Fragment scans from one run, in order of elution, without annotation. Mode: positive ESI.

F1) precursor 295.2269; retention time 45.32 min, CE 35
277.1262 [999]

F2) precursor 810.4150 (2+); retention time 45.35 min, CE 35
736.3986 [999]
737.0369 [927]
680.0154 [915]
1164.4465 [350]
801.7206 [252]
722.6511 [206]
666.0757 [203]
1165.4619 [195]
681.0720 [183]
788.6114 [174]
787.7810 [150]
1065.4459 [129]
1221.5352 [118]
793.1569 [100]
794.0614 [86]
1222.5037 [80]
1066.4722 [78]
728.1464 [73]
737.9421 [66]
994.3975 [64]
1166.4386 [58]
667.0869 [48]
723.6286 [44]
308.2421 [44]
456.1975 [43]
1223.4998 [43]

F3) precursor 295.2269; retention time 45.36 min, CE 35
277.1848 [999]

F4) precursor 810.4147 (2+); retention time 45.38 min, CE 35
736.5762 [999]
680.0862 [505]
1164.4788 [186]
737.5598 [162]
801.6794 [139]
1165.4729 [125]
722.6352 [124]
1065.4685 [100]
681.0830 [93]
665.8497 [88]
787.8431 [87]
788.4473 [65]
1221.5388 [63]
666.6291 [60]
793.4943 [49]
1222.4832 [49]
727.7641 [41]

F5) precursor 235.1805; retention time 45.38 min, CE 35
86.0450 [999]
87.0852 [64]

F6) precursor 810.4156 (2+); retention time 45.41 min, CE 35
736.3473 [999]
737.0598 [898]
679.8693 [532]
680.6124 [475]
1164.4431 [310]
666.1232 [231]
722.5666 [214]
1165.4824 [201]
801.7985 [182]
787.8897 [178]
1065.4941 [135]
788.6356 [121]
793.5425 [117]
1221.4639 [110]
1222.5388 [92]
994.5314 [81]
727.7026 [79]
723.5139 [75]
737.9857 [71]
1166.6060 [68]
1066.4442 [67]
308.2068 [51]
667.0573 [42]

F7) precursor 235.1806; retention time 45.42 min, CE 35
86.0647 [999]
87.0768 [57]

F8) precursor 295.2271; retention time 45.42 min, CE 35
277.1399 [999]
259.2601 [42]

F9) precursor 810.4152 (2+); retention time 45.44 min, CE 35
736.6356 [999]
680.5547 [300]
679.7643 [277]
1164.4587 [190]
737.5938 [156]
788.0479 [150]
722.6182 [133]
801.7416 [115]
1165.4900 [112]
1065.4402 [84]
1221.5098 [76]
666.6354 [67]
665.7921 [64]
793.1668 [63]
1222.5535 [58]
994.4033 [47]
1066.4935 [44]

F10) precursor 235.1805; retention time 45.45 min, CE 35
86.0894 [999]
87.0643 [67]

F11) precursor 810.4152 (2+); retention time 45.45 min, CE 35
737.0891 [999]
680.2253 [764]
802.4767 [606]
736.4686 [535]
801.8333 [298]
1165.4381 [251]
680.9949 [218]
788.2612 [211]
722.7501 [183]
1164.4081 [182]
666.6675 [171]
1222.5662 [145]
1065.4315 [107]
1066.4495 [99]
1166.5742 [94]
665.8761 [93]
737.9684 [87]
788.9804 [84]
1221.4475 [74]
995.4548 [65]
794.0643 [59]
728.0330 [53]
793.3338 [45]
994.3730 [44]

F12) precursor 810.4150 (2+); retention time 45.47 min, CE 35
736.5998 [999]
680.0533 [488]
1164.4904 [205]
737.5724 [178]
666.0860 [146]
1165.4796 [110]
787.8909 [94]
802.0181 [93]
1065.4768 [87]
681.1019 [86]
788.5306 [86]
1221.4536 [75]
722.4498 [71]
723.1352 [68]
1222.5404 [50]
1066.4658 [46]
1166.5012 [46]
794.0347 [44]

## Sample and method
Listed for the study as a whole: Jatropha curcas, blank sample
Mass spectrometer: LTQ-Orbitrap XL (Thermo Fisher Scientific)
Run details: tissue: fruit; organism: Jatropha curcas; isolate: KDRI2022_SE15_JC0002; dev stage: stage 2
Data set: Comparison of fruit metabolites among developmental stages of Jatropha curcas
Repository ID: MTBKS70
